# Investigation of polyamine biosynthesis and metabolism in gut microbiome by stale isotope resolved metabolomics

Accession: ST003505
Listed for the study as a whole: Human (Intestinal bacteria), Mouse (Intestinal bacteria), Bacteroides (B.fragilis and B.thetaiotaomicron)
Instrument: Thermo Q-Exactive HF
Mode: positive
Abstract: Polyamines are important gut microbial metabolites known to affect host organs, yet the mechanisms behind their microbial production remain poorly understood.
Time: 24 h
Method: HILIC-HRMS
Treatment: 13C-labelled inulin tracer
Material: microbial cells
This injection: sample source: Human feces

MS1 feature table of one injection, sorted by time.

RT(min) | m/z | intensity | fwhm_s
5.35 | 282.1193 | 2.1e5 | 11
5.35 | 252.1882 | 1.4e5 | 9
5.35 | 231.0972 | 1.4e5 | 23
5.35 | 405.2272 | 1.6e5 | 9
5.37 | 150.0515 | 1.4e5 | 3
5.39 | 133.0857 | 5.7e5 | 1
5.44 | 132.0567 | 1.6e5 | 12
5.44 | 240.0950 | 1.6e5 | 13
5.44 | 151.0962 | 1.3e5 | 2
5.44 | 130.0499 | 1.9e6 | 6
5.44 | 213.1231 | 1.6e6 | 35
5.44 | 133.0858 | 1.2e6 | 5
5.44 | 218.1133 | 1.0e6 | 18
5.44 | 152.0736 | 8.8e5 | 5
5.44 | 127.0502 | 5.8e5 | 21
5.44 | 147.0763 | 5.3e5 | 36
5.44 | 121.0318 | 3.5e5 | 12
5.44 | 319.1607 | 2.8e5 | 20
5.44 | 258.2788 | 2.2e5 | 19
5.44 | 87.0445 | 2.0e5 | 7
5.44 | 119.0162 | 1.9e5 | 6
5.44 | 118.0820 | 1.7e5 | 4
5.44 | 377.2211 | 1.6e5 | 10
5.44 | 90.0918 | 1.6e5 | 2
5.44 | 61.0113 | 1.4e5 | 3
5.44 | 201.0868 | 1.3e5 | 6
5.44 | 153.0682 | 1.3e5 | 4
5.45 | 373.2552 | 3.3e5 | 8
5.47 | 132.0969 | 4.2e5 | 5
5.48 | 150.0531 | 4.5e5 | 3
5.49 | 118.0819 | 1.8e5 | 6
5.50 | 74.0971 | 1.6e6 | 16
5.50 | 102.0375 | 8.9e5 | 7
5.50 | 132.0967 | 6.0e5 | 4
5.50 | 61.0404 | 4.3e5 | 9
5.50 | 72.0814 | 4.0e5 | 7
5.50 | 118.1227 | 1.6e5 | 4
5.51 | 69.0706 | 2.2e5 | 9
5.52 | 130.0499 | 1.9e6 | 5
5.52 | 262.1942 | 8.7e5 | 11
5.52 | 371.1006 | 6.2e5 | 3
5.52 | 146.0269 | 5.8e5 | 11
5.52 | 264.2010 | 3.4e5 | 11
5.52 | 118.0820 | 3.1e5 | 4
5.52 | 207.0973 | 3.0e5 | 24
5.52 | 215.1388 | 1.8e5 | 2
5.52 | 151.9742 | 1.5e5 | 2
5.52 | 137.1323 | 1.5e5 | 3
5.52 | 132.0567 | 1.4e5 | 2
5.52 | 129.0910 | 1.3e5 | 7
5.52 | 136.0214 | 1.5e6 | 12
5.52 | 261.1909 | 1.1e6 | 11
5.52 | 166.0531 | 8.7e5 | 13
5.52 | 263.1976 | 6.1e5 | 11
5.52 | 132.0972 | 5.3e5 | 4
5.52 | 118.0323 | 4.9e5 | 9
5.52 | 120.0478 | 4.3e5 | 10
5.52 | 173.0919 | 4.0e5 | 25
5.52 | 248.1237 | 3.1e5 | 32
5.52 | 204.0978 | 2.2e5 | 11
5.52 | 265.2043 | 2.2e5 | 11
5.52 | 214.1265 | 2.0e5 | 8
5.52 | 70.0658 | 1.8e5 | 4
5.52 | 266.2076 | 1.4e5 | 3
5.52 | 388.1274 | 1.4e5 | 4
5.54 | 137.0595 | 1.3e5 | 5
5.56 | 74.0607 | 2.1e6 | 2
5.56 | 102.0375 | 6.4e5 | 6
5.57 | 150.0665 | 9.5e5 | 13
5.57 | 244.2631 | 2.2e5 | 17
5.57 | 70.0658 | 2.0e5 | 2
5.57 | 416.2861 | 1.6e5 | 9
5.58 | 345.2491 | 6.9e5 | 11
5.58 | 118.0818 | 4.8e5 | 4
5.58 | 267.1083 | 1.4e5 | 10
5.59 | 136.0214 | 1.5e6 | 4
5.59 | 244.1288 | 1.3e6 | 23
5.59 | 150.0663 | 9.1e5 | 2
5.59 | 152.0736 | 8.3e5 | 9
5.59 | 118.0821 | 5.9e5 | 6
5.59 | 70.0658 | 1.9e5 | 1
5.59 | 132.0565 | 1.9e5 | 2
5.59 | 133.1077 | 1.5e5 | 3
5.59 | 151.9743 | 1.5e5 | 14
5.60 | 150.0530 | 3.1e5 | 1
5.60 | 118.0529 | 2.5e5 | 5
5.62 | 150.0533 | 2.4e5 | 2
5.62 | 245.1321 | 1.5e5 | 17
5.63 | 72.0814 | 3.0e5 | 3
5.64 | 231.1699 | 3.9e5 | 14
5.64 | 132.0975 | 2.2e5 | 2
5.64 | 332.2369 | 1.5e5 | 7
5.64 | 699.8662 | 1.3e5 | 3
5.67 | 150.0666 | 8.8e5 | 5
5.67 | 314.1454 | 2.6e5 | 18
5.67 | 451.2658 | 1.7e5 | 11
5.68 | 136.0214 | 1.3e6 | 4
5.68 | 130.0498 | 2.0e6 | 2
5.68 | 132.0564 | 1.4e5 | 4
5.68 | 59.0738 | 1.4e5 | 13
